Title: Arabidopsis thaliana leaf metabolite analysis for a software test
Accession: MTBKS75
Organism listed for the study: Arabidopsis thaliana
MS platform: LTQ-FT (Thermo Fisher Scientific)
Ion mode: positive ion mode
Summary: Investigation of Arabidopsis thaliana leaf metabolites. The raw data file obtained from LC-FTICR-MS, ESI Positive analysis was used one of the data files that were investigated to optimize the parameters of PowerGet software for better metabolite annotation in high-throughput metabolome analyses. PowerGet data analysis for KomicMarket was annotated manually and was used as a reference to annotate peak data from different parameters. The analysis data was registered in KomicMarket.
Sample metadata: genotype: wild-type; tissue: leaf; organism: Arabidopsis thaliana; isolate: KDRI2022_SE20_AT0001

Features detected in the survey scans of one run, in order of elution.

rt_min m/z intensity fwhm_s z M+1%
23.62 608.137 1.7e4 8 - -
23.65 474.161 5.6e4 6 1 26
23.65 473.202 3.3e4 8 - -
23.65 495.184 2.7e4 10 - -
23.65 490.223 2.4e4 12 - -
23.65 490.211 1.4e4 10 - -
23.69 647.272 3.2e4 8 - -
23.72 649.287 6.2e4 12 1 43
23.72 807.345 2.5e4 19 - -
23.72 224.186 1.9e4 37 - -
23.76 576.229 2.4e4 14 - -
23.80 474.234 4.6e4 10 - -
23.83 698.250 2.0e4 9 - -
23.83 702.240 1.7e4 18 - -
23.83 249.206 1.7e4 38 - -
23.83 636.317 1.2e4 7 - -
23.86 1237.546 9.0e4 7 - -
23.86 636.292 7.2e4 7 1 38
23.86 266.233 5.5e4 18 - -
23.86 641.247 4.9e4 9 1 35
23.86 309.639 3.7e4 9 - -
23.86 638.250 1.9e4 7 - -
23.86 309.636 1.3e4 7 - -
23.89 663.266 1.2e4 24 - -
23.92 666.313 2.1e4 9 - -
23.95 503.322 3.4e4 11 - -
23.95 543.314 2.8e4 11 - -
23.95 538.359 2.5e4 23 - -
23.95 703.148 2.4e4 13 - -
23.95 470.192 1.7e4 7 - -
23.95 503.315 1.2e4 7 - -
23.98 681.166 2.8e4 9 - -
23.98 521.332 2.4e4 15 - -
23.98 807.327 2.1e4 9 - -
23.98 624.359 1.4e4 8 - -
23.98 267.235 1.2e4 21 - -
23.98 824.354 1.2e4 7 - -
24.01 824.372 6.3e4 9 1 61
24.01 829.327 2.5e4 8 - -
24.01 698.179 2.4e4 13 1 43
24.01 490.229 1.5e4 19 - -
24.05 633.256 1.5e4 10 - -
24.08 294.264 1.2e4 79 - -
24.11 402.173 1.2e4 10 - -
24.14 685.305 6.0e4 8 - -
24.14 663.323 5.1e4 6 - -
24.14 402.176 4.9e4 8 - -
24.14 236.184 3.3e4 48 - -
24.14 680.336 2.4e4 11 - -
24.18 543.208 2.8e4 11 - -
24.18 610.212 1.2e4 84 - -
24.21 631.276 6.2e4 9 1 37
24.21 266.233 5.0e4 13 - -
24.21 479.116 4.9e4 13 1 20
24.21 495.081 1.8e4 9 - -
24.24 474.155 5.3e4 13 1 23
24.24 647.271 2.6e4 13 1 30
24.24 631.266 1.6e4 5 - -
24.24 479.110 1.4e4 19 - -
24.26 380.032 5.0e4 27 - -
24.26 379.039 2.7e4 75 - -
24.29 469.354 2.7e4 111 1 37
24.36 649.287 3.9e4 11 1 35
24.36 666.314 2.5e4 11 - -
24.44 224.186 1.5e4 9 - -
24.44 271.188 1.5e4 60 - -
24.47 808.302 2.0e4 11 - -
24.54 619.276 1.7e4 13 - -
24.54 560.212 1.7e4 22 - -
24.58 791.314 4.3e4 13 1 40
24.58 543.200 2.5e4 24 - -
24.61 543.208 8.1e4 22 1 32
24.61 565.189 4.8e4 19 1 33
24.61 602.311 2.7e4 9 - -
24.61 565.181 1.3e4 17 - -
24.65 560.226 4.5e4 19 1 36
24.65 805.329 3.9e4 11 1 42
24.68 224.186 1.8e4 24 - -
24.72 249.206 1.7e4 49 - -
24.72 294.264 1.3e4 65 - -
24.87 994.298 4.6e4 11 1 49
24.87 489.139 1.6e4 13 - -
24.90 506.159 6.3e4 13 1 21
24.90 459.129 5.6e4 13 - -
24.90 511.121 3.2e4 13 - -
24.90 459.123 1.8e4 15 - -
24.90 249.206 1.5e4 52 - -
24.94 266.233 5.5e4 30 - -
24.94 576.229 3.9e4 11 1 29
24.94 576.220 1.4e4 19 - -
24.97 505.182 2.6e4 11 1 44
25.05 619.276 2.2e4 14 - -
25.11 229.141 3.6e4 12 - -
25.11 207.159 2.5e4 14 - -
25.11 224.182 2.0e4 12 - -
25.17 633.292 4.6e4 11 - -
25.17 560.244 2.4e4 9 - -
25.21 565.189 9.7e4 11 1 30
25.21 543.200 6.0e4 11 1 22
25.21 224.186 4.7e4 7 - -
25.21 565.181 2.9e4 15 1 28
25.21 536.307 1.6e4 9 - -
25.26 266.233 5.6e4 28 - -
25.37 710.359 2.1e4 11 - -
25.44 600.295 6.3e4 9 - -
25.44 726.391 4.5e4 13 1 36
25.44 731.346 1.9e4 11 - -
25.47 663.303 3.3e4 9 - -
25.47 271.188 1.4e4 66 - -
25.51 559.202 7.8e4 9 - -
25.51 581.184 4.1e4 9 - -
25.51 559.194 3.4e4 9 - -
25.51 576.220 3.1e4 9 - -
25.55 631.276 1.3e4 11 - -
25.58 377.042 3.4e4 46 - -
25.58 236.184 3.4e4 24 - -
25.62 341.122 1.5e4 22 - -
25.62 420.096 1.4e4 13 - -
25.66 1099.600 1.8e4 19 - -
25.74 358.150 7.5e4 11 1 13
25.74 1038.383 6.8e4 9 - -
25.74 698.252 6.2e4 9 1 38
25.74 719.186 5.3e4 11 1 42
25.74 681.239 5.1e4 9 - -
25.74 341.123 5.0e4 9 - -
25.74 949.397 3.0e4 9 1 48
25.74 363.105 2.7e4 9 - -
25.74 464.213 2.6e4 9 - -
25.74 425.076 2.5e4 13 - -
25.74 358.148 2.1e4 20 - -
25.74 1099.349 1.4e4 29 - -
25.74 725.203 1.3e4 9 - -
25.78 536.307 7.7e4 11 1 38
25.78 541.262 6.8e4 11 - -
25.78 536.300 2.2e4 11 - -
25.78 420.097 2.1e4 13 - -
25.78 249.206 1.6e4 11 - -
25.81 266.233 5.5e4 59 1 15
25.85 650.319 8.8e4 8 1 29
25.85 633.281 7.1e4 8 1 37
25.85 655.274 4.7e4 8 1 40
25.85 650.307 2.1e4 8 - -
25.87 192.051 3.4e4 8 - -
25.87 661.287 2.9e4 8 1 34
25.94 560.234 1.3e4 8 - -
26.01 731.346 6.6e4 12 1 32
26.01 726.376 3.2e4 10 - -
26.01 224.186 2.0e4 18 - -
26.01 1099.850 1.6e4 31 - -
26.04 631.276 4.3e4 8 1 38
26.04 709.364 3.8e4 10 - -
26.04 249.206 1.5e4 23 - -
26.04 731.331 1.3e4 8 - -
26.07 664.298 2.9e4 8 - -
26.07 647.259 1.5e4 8 - -
26.11 647.271 4.5e4 10 - -
26.11 377.042 3.1e4 18 - -
26.11 805.330 1.2e4 8 - -
26.17 639.243 3.4e4 10 - -
26.17 488.176 1.2e4 10 - -
26.20 236.184 3.7e4 26 - -
26.20 641.270 1.9e4 16 - -
26.20 308.631 1.7e4 12 - -
26.23 470.357 1.3e4 53 - -
26.27 266.233 5.9e4 25 - -
26.30 1023.515 9.2e4 8 - -
26.30 1018.535 9.2e4 8 - -
26.30 523.245 8.5e4 10 1 33
26.30 523.232 4.8e4 10 - -
26.30 259.149 4.2e4 8 - -
26.30 379.039 3.1e4 86 - -
26.30 259.143 3.0e4 8 - -
26.30 1109.544 2.3e4 10 - -
26.30 585.222 2.2e4 8 - -
26.30 1023.491 2.2e4 12 - -
26.30 224.186 2.1e4 8 - -
26.30 1101.697 2.0e4 12 - -
26.30 259.147 1.8e4 10 - -
26.33 483.259 1.3e4 8 - -
26.37 380.032 5.2e4 190 - -
26.40 235.176 2.6e4 151 - -
26.54 470.357 1.4e4 60 - -
26.62 354.181 3.7e4 7 - -
26.62 708.411 3.1e4 9 - -
26.62 354.188 2.6e4 11 - -
26.62 365.655 2.5e4 9 - -
26.62 373.140 1.5e4 13 - -
26.62 708.315 1.5e4 11 - -
26.62 354.177 1.5e4 9 - -
26.65 354.191 8.5e4 9 - -
26.65 710.328 8.3e4 9 - -
26.65 529.301 7.5e4 9 - -
26.65 345.678 5.6e4 9 - -
26.65 673.344 4.6e4 9 - -
26.65 775.307 3.6e4 11 - -
26.65 354.195 3.1e4 9 - -
26.65 236.184 3.0e4 9 - -
26.65 365.151 3.0e4 11 - -
26.65 356.669 3.0e4 9 2 49
26.65 792.297 2.8e4 13 - -
